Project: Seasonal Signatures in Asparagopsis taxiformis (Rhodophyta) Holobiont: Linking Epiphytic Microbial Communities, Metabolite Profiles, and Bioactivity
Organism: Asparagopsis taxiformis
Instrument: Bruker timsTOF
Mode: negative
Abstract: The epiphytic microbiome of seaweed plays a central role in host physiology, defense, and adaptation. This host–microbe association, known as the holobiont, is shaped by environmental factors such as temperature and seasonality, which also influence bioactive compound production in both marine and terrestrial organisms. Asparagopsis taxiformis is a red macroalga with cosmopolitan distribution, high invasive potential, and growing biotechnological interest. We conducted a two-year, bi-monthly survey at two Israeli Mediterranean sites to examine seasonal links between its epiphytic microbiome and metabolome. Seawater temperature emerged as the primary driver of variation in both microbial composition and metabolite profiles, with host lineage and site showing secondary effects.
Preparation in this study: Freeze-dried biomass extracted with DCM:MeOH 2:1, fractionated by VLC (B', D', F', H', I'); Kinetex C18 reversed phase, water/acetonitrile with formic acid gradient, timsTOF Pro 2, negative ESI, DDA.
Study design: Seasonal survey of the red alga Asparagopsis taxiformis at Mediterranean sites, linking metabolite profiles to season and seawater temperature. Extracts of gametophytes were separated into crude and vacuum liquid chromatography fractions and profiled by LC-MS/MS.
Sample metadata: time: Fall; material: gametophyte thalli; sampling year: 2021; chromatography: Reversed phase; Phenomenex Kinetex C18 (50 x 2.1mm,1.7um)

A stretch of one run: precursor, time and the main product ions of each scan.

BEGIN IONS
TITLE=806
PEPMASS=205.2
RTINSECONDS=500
125.0 1
136.0 1
189.1 4
203.1 1
205.0 1
205.2 100
END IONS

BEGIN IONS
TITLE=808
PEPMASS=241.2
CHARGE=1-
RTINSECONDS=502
241.2 100
END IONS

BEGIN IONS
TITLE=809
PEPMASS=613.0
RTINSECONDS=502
114.9 17
126.9 51
539.1 14
541.0 18
575.0 15
577.0 25
578.0 21
579.0 24
611.2 15
613.0 100
END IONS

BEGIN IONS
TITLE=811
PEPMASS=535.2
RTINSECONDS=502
126.9 100
227.2 5
473.4 5
535.3 4
END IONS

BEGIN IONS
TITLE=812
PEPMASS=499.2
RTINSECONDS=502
126.9 100
209.2 11
END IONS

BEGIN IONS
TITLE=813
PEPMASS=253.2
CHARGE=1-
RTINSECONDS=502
235.2 3
253.2 100
END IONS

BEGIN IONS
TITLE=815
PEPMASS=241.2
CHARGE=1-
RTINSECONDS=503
241.2 100
END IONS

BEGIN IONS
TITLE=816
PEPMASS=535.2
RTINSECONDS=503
126.9 100
END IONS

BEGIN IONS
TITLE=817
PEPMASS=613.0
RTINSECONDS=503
126.9 100
255.2 24
541.1 20
575.0 37
577.0 60
579.0 33
613.0 62
613.1 19
END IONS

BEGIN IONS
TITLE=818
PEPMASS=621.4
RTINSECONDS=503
117.0 34
126.9 72
143.0 100
187.0 42
253.2 24
END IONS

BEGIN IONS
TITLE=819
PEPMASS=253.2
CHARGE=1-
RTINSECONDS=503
161.7 4
253.2 100
END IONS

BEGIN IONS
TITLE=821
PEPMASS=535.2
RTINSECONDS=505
126.9 100
473.4 7
474.4 5
END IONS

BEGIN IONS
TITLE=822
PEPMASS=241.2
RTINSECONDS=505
180.1 11
241.2 100
END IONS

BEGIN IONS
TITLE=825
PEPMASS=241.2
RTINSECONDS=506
241.2 100
END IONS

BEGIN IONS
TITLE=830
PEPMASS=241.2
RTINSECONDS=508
136.6 5
241.2 4
241.2 100
END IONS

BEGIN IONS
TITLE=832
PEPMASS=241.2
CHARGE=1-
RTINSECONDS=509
168.3 3
241.2 100
END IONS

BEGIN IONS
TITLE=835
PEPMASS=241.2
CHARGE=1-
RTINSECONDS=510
241.2 100
END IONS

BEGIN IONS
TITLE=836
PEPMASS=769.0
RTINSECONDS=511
126.9 81
609.0 15
641.0 31
733.0 27
767.0 30
768.9 100
END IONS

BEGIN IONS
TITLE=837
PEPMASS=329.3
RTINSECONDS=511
311.3 6
329.3 100
END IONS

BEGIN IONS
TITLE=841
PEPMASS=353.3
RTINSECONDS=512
231.1 12
353.3 100
END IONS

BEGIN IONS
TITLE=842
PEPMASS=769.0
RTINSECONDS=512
126.9 100
767.0 10
769.0 56
END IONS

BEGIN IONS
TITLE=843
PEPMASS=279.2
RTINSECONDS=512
279.2 100
END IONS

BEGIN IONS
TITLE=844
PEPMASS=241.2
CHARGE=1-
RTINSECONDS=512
160.2 4
241.2 100
END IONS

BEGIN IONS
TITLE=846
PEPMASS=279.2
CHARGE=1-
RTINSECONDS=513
279.2 100
END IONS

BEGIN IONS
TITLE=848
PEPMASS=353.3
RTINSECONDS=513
335.3 13
353.3 100
END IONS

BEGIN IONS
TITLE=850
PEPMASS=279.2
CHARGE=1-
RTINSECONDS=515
236.2 8
279.2 100
END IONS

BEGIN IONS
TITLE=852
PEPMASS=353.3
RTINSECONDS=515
335.3 12
353.3 100
END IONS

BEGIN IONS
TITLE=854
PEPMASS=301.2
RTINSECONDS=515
241.2 82
301.2 12
301.2 100
END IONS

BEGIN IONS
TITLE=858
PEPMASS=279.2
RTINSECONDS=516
279.2 100
END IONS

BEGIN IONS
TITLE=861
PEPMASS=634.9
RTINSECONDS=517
126.9 100
303.2 65
561.0 28
596.9 30
598.9 38
632.9 31
634.9 65
END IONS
